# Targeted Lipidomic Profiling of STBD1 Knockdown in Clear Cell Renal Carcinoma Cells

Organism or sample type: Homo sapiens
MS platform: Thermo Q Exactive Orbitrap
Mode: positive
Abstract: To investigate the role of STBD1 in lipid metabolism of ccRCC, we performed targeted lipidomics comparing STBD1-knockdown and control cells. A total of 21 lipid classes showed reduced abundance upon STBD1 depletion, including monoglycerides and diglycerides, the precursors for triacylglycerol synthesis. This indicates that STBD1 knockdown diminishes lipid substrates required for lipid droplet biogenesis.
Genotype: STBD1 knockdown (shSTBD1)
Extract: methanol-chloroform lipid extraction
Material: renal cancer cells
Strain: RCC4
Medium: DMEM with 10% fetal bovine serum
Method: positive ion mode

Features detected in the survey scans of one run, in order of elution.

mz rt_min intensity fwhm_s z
807.6363 10.53 1.5e5 8 -
407.3331 10.53 6.1e4 42 -
413.2662 10.53 4.6e4 39 -
790.8066 10.53 4.5e4 42 -
589.4808 10.55 5.2e5 8 1
852.5692 10.55 4.0e5 9 1
726.5414 10.55 3.4e5 11 1
992.7011 10.55 2.0e5 8 1
636.6772 10.55 1.8e5 9 1
781.6227 10.55 1.6e5 8 -
748.5225 10.55 1.4e5 9 1
639.4962 10.55 1.3e5 8 -
842.5435 10.55 1.2e5 8 1
620.5980 10.55 5.6e4 6 -
816.5097 10.55 4.4e4 8 -
350.2666 10.55 3.0e4 6 -
759.6382 10.58 3.9e5 11 1
665.5098 10.58 1.8e5 6 -
970.7211 10.58 1.4e5 8 1
563.5396 10.58 1.2e5 11 1
496.5093 10.58 1.0e5 6 -
1536.1290 10.58 7.2e4 6 -
228.1049 10.58 3.2e4 11 -
233.1899 10.58 3.0e4 19 -
730.5737 10.61 6.0e5 11 1
776.5554 10.61 3.3e5 8 1
660.5565 10.61 1.0e5 9 -
665.5367 10.61 1.0e5 9 -
840.5752 10.61 8.4e4 19 -
762.6729 10.61 8.0e4 8 -
661.5608 10.61 7.9e4 8 -
866.5907 10.61 7.5e4 9 -
524.5398 10.63 1.6e5 6 -
798.0918 10.63 1.5e5 15 2
1191.3965 10.63 1.3e5 9 2
802.5695 10.63 1.2e5 26 1
1516.1659 10.63 1.1e5 5 1
1560.1319 10.63 7.8e4 6 1
569.9638 10.63 7.1e4 14 -
784.6185 10.63 6.6e4 19 -
314.2689 10.63 6.5e4 215 -
223.1691 10.63 5.8e4 183 -
758.6058 10.66 3.9e5 14 1
1572.1915 10.66 1.8e5 9 1
846.6694 10.66 1.4e5 11 1
1238.9011 10.66 1.4e5 9 -
1550.2130 10.66 1.3e5 6 1
1542.1837 10.66 1.2e5 6 -
1204.4033 10.68 4.2e5 9 2
1602.2410 10.68 3.6e5 6 1
1624.2235 10.68 3.3e5 9 1
833.6499 10.68 3.3e5 12 1
824.1091 10.68 3.1e5 11 2
1217.4132 10.68 2.2e5 11 2
1667.1990 10.68 1.2e5 8 -
853.5872 10.68 7.9e4 14 -
1233.8869 10.68 7.0e4 6 -
584.4731 10.68 6.6e4 75 -
829.7987 10.68 6.3e4 38 -
872.6848 10.68 4.1e4 17 -
734.6060 10.71 5.6e5 28 1
785.6538 10.71 4.7e5 9 1
895.5767 10.71 3.6e5 14 1
904.6018 10.71 3.4e5 12 1
1336.2206 10.71 2.2e5 5 1
814.5529 10.71 1.2e5 9 -
921.5906 10.71 1.2e5 9 -
1014.5590 10.71 9.9e4 14 -
413.7853 10.71 9.4e4 9 -
841.5791 10.71 9.3e4 9 -
849.6195 10.71 8.2e4 15 -
808.6374 10.71 7.3e4 20 -
936.5445 10.71 7.2e4 15 -
483.4090 10.71 5.4e4 23 -
228.1957 10.71 5.3e4 71 -
217.1949 10.71 3.9e4 12 -
264.1955 10.71 3.7e4 14 -
868.5571 10.73 4.4e5 15 1
1185.0420 10.73 1.5e5 6 1
894.5697 10.73 1.3e5 15 -
940.5559 10.73 1.0e5 11 -
829.5755 10.73 9.5e4 14 -
1666.1907 10.73 5.6e4 9 -
908.5692 10.73 5.4e4 15 -
930.5541 10.73 4.1e4 9 -
822.6013 10.76 4.6e5 8 -
823.6054 10.76 3.9e5 15 1
822.6620 10.76 3.1e5 8 -
946.5735 10.76 1.9e5 14 1
438.4671 10.76 1.5e5 6 -
844.6429 10.76 1.3e5 13 -
311.2216 10.76 6.6e4 136 -
283.1901 10.76 6.4e4 36 -
804.5898 10.78 2.8e5 11 1
604.5067 10.78 1.6e5 6 -
610.5884 10.78 8.7e4 6 -
615.4964 10.81 2.3e5 8 1
579.6190 10.81 2.1e5 6 -
665.6552 10.81 6.7e4 6 -
767.5793 10.81 4.4e4 21 -
